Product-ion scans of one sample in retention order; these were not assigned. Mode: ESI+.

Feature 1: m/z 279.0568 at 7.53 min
Very strong [>70%] at m/z 201.047.
Medium [10-30%] at m/z 171.034	173.049.
Weak [<10%] at m/z 123.000	128.062	129.068	133.024	141.072	145.021	147.041	153.069	154.078	170.032	172.036	174.055	183.035	202.046	219.060.

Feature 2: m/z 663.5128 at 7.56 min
Very strong [>70%] at m/z 495.264.
Strong [30-70%] at m/z 439.201.
Medium [10-30%] at m/z 383.140	496.271	551.326.
Weak [<10%] at m/z 327.076	384.142	440.205	497.274	552.326.

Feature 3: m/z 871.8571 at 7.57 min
Very strong [>70%] at m/z 615.500.
Strong [30-70%] at m/z 321.237.
Medium [10-30%] at m/z 319.227	320.219	545.447	551.499	575.501	614.485	616.500	617.450.
Weak [<10%] at m/z 109.102	123.116	226.955	313.267	322.247	351.230	523.472	524.479	552.518	573.505	613.476	645.481.

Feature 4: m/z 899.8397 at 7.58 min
Very strong [>70%] at m/z 351.226	549.483	571.474	597.481	619.476	645.475.
Strong [30-70%] at m/z 325.210	575.501	616.520	617.445	623.490	643.470	644.478.
Medium [10-30%] at m/z 121.104	131.089	239.231	313.271	321.234	550.505	551.504	552.514	572.477	577.525	595.467	598.472	599.498	615.505	618.437	620.479	621.494	625.504	642.495	646.474	649.526	671.506	897.758.

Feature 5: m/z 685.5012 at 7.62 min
Very strong [>70%] at m/z 107.964.
Strong [30-70%] at m/z 111.045	175.958	226.949	260.934	355.067	361.325	415.258	454.302	467.449	481.326	598.462.
Medium [10-30%] at m/z 143.032	147.066	167.139	175.028	190.995	191.185	192.943	207.050	224.070	241.061	243.139	243.941	267.001	269.249	313.289	315.927	322.074	342.023	367.304	401.990	427.310	523.500	542.284	607.268.

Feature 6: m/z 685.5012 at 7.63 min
Very strong [>70%] at m/z 107.966	158.967.
Strong [30-70%] at m/z 111.041	115.054	123.944	125.062	138.120	145.103	157.087	185.081	192.103	199.157	200.864	214.053	219.066	226.965	229.022	305.240	313.275	336.025	341.024	352.757	399.078	523.477	623.280.
Medium [10-30%] at m/z 103.069	177.162	179.142	191.032	223.067	225.223	243.944	244.923	458.314	557.358	652.230.

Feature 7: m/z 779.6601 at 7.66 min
Very strong [>70%] at m/z 497.311.
Medium [10-30%] at m/z 498.311	523.327.
Weak [<10%] at m/z 313.278	524.320.

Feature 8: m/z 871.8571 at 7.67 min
Very strong [>70%] at m/z 615.495.
Strong [30-70%] at m/z 321.241.
Medium [10-30%] at m/z 319.220	523.477	573.486	575.496	614.485	616.515.
Weak [<10%] at m/z 109.102	303.227	320.233	351.233	545.447	551.504	552.514	613.491	617.461	645.486.

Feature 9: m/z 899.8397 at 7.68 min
Very strong [>70%] at m/z 351.226	571.478	645.486.
Strong [30-70%] at m/z 321.241	325.207	549.483	597.471	615.505	616.515	617.466	619.476	643.460	644.478	671.490.
Medium [10-30%] at m/z 109.098	133.095	135.123	270.977	313.289	322.243	352.246	550.471	551.514	553.490	572.482	575.501	576.503	595.472	598.477	618.463	620.479	621.479	623.495	641.505	646.474	897.740.

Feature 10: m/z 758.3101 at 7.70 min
Very strong [>70%] at m/z 281.052.
Strong [30-70%] at m/z 341.017.
Medium [10-30%] at m/z 147.064	221.082	282.051	415.041.
Weak [<10%] at m/z 148.063	149.045	150.044	207.032	209.009	222.087	225.054	267.001	267.991	268.980	283.049	299.055	300.061	301.065	326.969	327.961	328.970	342.019	343.011	355.067	356.078	359.037	400.973	416.038	417.048	429.084	430.081	431.083	503.100.

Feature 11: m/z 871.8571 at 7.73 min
Very strong [>70%] at m/z 615.500.
Strong [30-70%] at m/z 321.237.
Medium [10-30%] at m/z 319.231	551.504	613.481	614.480	616.505.
Weak [<10%] at m/z 109.102	313.271	320.222	322.247	351.218	523.467	545.452	573.486	575.501	617.445	645.496.

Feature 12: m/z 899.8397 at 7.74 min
Very strong [>70%] at m/z 351.226	571.469	617.450	645.491.
Strong [30-70%] at m/z 549.478	550.495	551.514	575.511	597.486	598.502	615.489	616.485	619.476	642.526	643.470	644.483	646.484	671.490.
Medium [10-30%] at m/z 121.106	313.267	321.237	572.467	595.472	618.463	620.479	621.473	623.495	649.516.

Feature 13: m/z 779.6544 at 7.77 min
Very strong [>70%] at m/z 497.297.
Strong [30-70%] at m/z 498.311	523.313.
Medium [10-30%] at m/z 239.240	243.082	313.278.
Weak [<10%] at m/z 127.042	135.083	158.972	180.118	185.045	191.029	203.048	257.235	268.957	269.951	270.974	287.965	314.271	339.300	355.190	381.280	399.148	417.216	442.195	475.316	499.325	501.348	506.285	511.376	523.453	524.324	550.476	598.357	713.515	769.023.

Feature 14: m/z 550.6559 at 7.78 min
Very strong [>70%] at m/z 298.345.
Medium [10-30%] at m/z 299.349.
Weak [<10%] at m/z 109.102.

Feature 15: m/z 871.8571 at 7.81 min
Very strong [>70%] at m/z 615.495.
Strong [30-70%] at m/z 321.241.
Medium [10-30%] at m/z 319.220	614.485	616.500.
Weak [<10%] at m/z 239.237	320.233	322.236	351.230	523.472	545.447	551.499	573.495	574.486	575.506	613.491	617.481	645.496.

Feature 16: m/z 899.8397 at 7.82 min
Very strong [>70%] at m/z 351.237	571.469	597.491	619.465	645.486.
Strong [30-70%] at m/z 325.221	549.483	572.482	575.501	616.505	617.461	623.495	643.470	644.467	671.500.
Medium [10-30%] at m/z 109.105	111.114	119.083	131.085	135.116	313.267	321.234	550.476	573.486	595.467	618.452	621.473	642.521	646.500	897.758.

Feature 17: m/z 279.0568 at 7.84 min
Very strong [>70%] at m/z 201.047.
Medium [10-30%] at m/z 171.037	173.052.
Weak [<10%] at m/z 123.002	128.064	129.071	133.022	141.069	147.034	153.071	154.078	172.044	174.058	183.038	202.049.

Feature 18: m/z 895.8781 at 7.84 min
Very strong [>70%] at m/z 549.493.
Strong [30-70%] at m/z 319.224	550.495	551.499	575.501.
Medium [10-30%] at m/z 109.102	119.083	121.097	123.116	131.085	133.098	137.131	145.100	157.100	159.117	201.163	239.240	313.275	321.248	576.518	577.511	599.488	613.486	615.500	621.489	623.505	624.517	639.480	641.515.
Weak [<10%] at m/z 147.116	187.155	199.154	267.221	293.225	595.472	614.490.

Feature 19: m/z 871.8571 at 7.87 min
Very strong [>70%] at m/z 615.495.
Strong [30-70%] at m/z 321.241	616.500.
Medium [10-30%] at m/z 319.227	551.499	614.480.
Weak [<10%] at m/z 239.234	303.227	320.226	322.243	523.472	524.488	545.447	552.504	573.491	577.506	613.486	617.455	645.475.

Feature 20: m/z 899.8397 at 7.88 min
Very strong [>70%] at m/z 351.222	549.493	571.474	597.476	643.460	645.481.
Strong [30-70%] at m/z 109.100	321.237	551.495	572.472	575.482	616.510	617.461	618.457	619.476	644.498.
Medium [10-30%] at m/z 121.099	211.204	313.275	325.221	550.510	573.486	576.503	595.462	615.479	620.484	621.484	623.515	642.510	646.484	671.506.

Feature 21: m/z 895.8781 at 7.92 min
Very strong [>70%] at m/z 549.497.
Strong [30-70%] at m/z 319.224	550.486	551.514	575.511.
Medium [10-30%] at m/z 109.105	121.104	131.087	135.121	145.098	159.119	171.114	201.163	239.237	313.275	576.513	577.520	595.467	596.486	597.506	613.476	615.500	621.494	623.505	624.502.
Weak [<10%] at m/z 107.088	119.090	123.123	147.118	149.130	183.121	185.131	267.215	321.234	552.509	639.496.

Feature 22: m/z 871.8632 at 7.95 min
Very strong [>70%] at m/z 615.500.
Strong [30-70%] at m/z 321.241.
Medium [10-30%] at m/z 319.231	614.490	616.505.
Weak [<10%] at m/z 313.278	320.226	322.247	351.237	545.452	551.509	573.491	575.516	613.471	617.466	645.486	869.743.

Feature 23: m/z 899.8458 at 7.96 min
Very strong [>70%] at m/z 351.233	571.469	645.491.
Strong [30-70%] at m/z 321.237	322.243	549.493	572.477	597.501	617.455	619.491	643.476	671.506.
Medium [10-30%] at m/z 109.100	135.116	145.100	313.275	325.221	352.250	550.500	551.509	573.500	575.536	595.482	598.482	599.498	600.501	615.515	616.510	618.463	620.474	623.510	624.517	642.500	644.483	646.479	672.519.

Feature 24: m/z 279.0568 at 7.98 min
Very strong [>70%] at m/z 201.047.
Medium [10-30%] at m/z 171.037	173.052.
Weak [<10%] at m/z 123.000	125.017	128.064	129.071	133.020	134.100	141.074	152.063	153.069	154.078	172.050	174.058	183.038	202.055	219.048.

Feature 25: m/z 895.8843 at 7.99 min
Very strong [>70%] at m/z 549.497.
Strong [30-70%] at m/z 319.231	551.509.
Medium [10-30%] at m/z 109.105	119.090	121.104	123.120	131.085	135.116	239.237	313.278	321.245	550.500	575.511	576.518	595.472	613.491	615.495	621.499	623.510	624.507	639.496.
Weak [<10%] at m/z 107.088	111.116	117.073	133.105	159.114	161.134	173.133	201.168	293.225	337.279	577.525	614.510	641.515	649.521.

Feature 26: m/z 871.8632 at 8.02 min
Very strong [>70%] at m/z 615.500.
Strong [30-70%] at m/z 321.241.
Medium [10-30%] at m/z 319.227	614.485	616.500.
Weak [<10%] at m/z 226.959	320.233	322.250	523.486	551.499	552.509	573.500	575.516	613.496	617.466	645.501.

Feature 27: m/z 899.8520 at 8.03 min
Very strong [>70%] at m/z 351.233	571.478	645.486.
Strong [30-70%] at m/z 321.234	549.483	573.481	575.521	597.481	616.505	617.450	619.476	643.460	646.500.
Medium [10-30%] at m/z 109.100	123.118	239.247	303.238	313.271	322.239	325.218	352.239	551.485	552.518	572.472	595.477	615.515	621.499	623.505	642.516	644.472	649.505	671.500	897.758.

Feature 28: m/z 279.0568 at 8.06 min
Very strong [>70%] at m/z 201.047.
Medium [10-30%] at m/z 171.039	173.052.
Weak [<10%] at m/z 122.998	128.064	129.068	133.020	141.067	147.036	153.074	154.078	172.039	174.055	183.035	202.049	219.063.

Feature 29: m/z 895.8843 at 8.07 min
Very strong [>70%] at m/z 549.493.
Strong [30-70%] at m/z 319.235	550.495	551.504	623.515.
Medium [10-30%] at m/z 109.100	121.104	123.114	131.087	145.105	201.166	239.240	313.275	321.237	575.496	576.508	577.515	595.467	613.476	615.495	621.484	624.497	639.501.
Weak [<10%] at m/z 117.071	133.100	135.119	143.091	149.133	161.136	171.125	227.177	293.221	597.491	599.503	641.531	649.510.

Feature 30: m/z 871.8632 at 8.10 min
Very strong [>70%] at m/z 615.500.
Strong [30-70%] at m/z 321.248.
Medium [10-30%] at m/z 319.227	320.230	614.485	616.510.
Weak [<10%] at m/z 322.250	545.457	551.495	573.486	575.501	613.491	617.461.

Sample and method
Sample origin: Gambierdiscus balechii
Method: DDA UPLC-HRMS/MS
Strain: GtoxSAM092414
Material: dinoflagellate cell extract
Project: Global mass spectrometric analysis reveals chemical diversity of secondary metabolites and 44-methylgambierone production in Philippine Gambierdiscus strains
MassIVE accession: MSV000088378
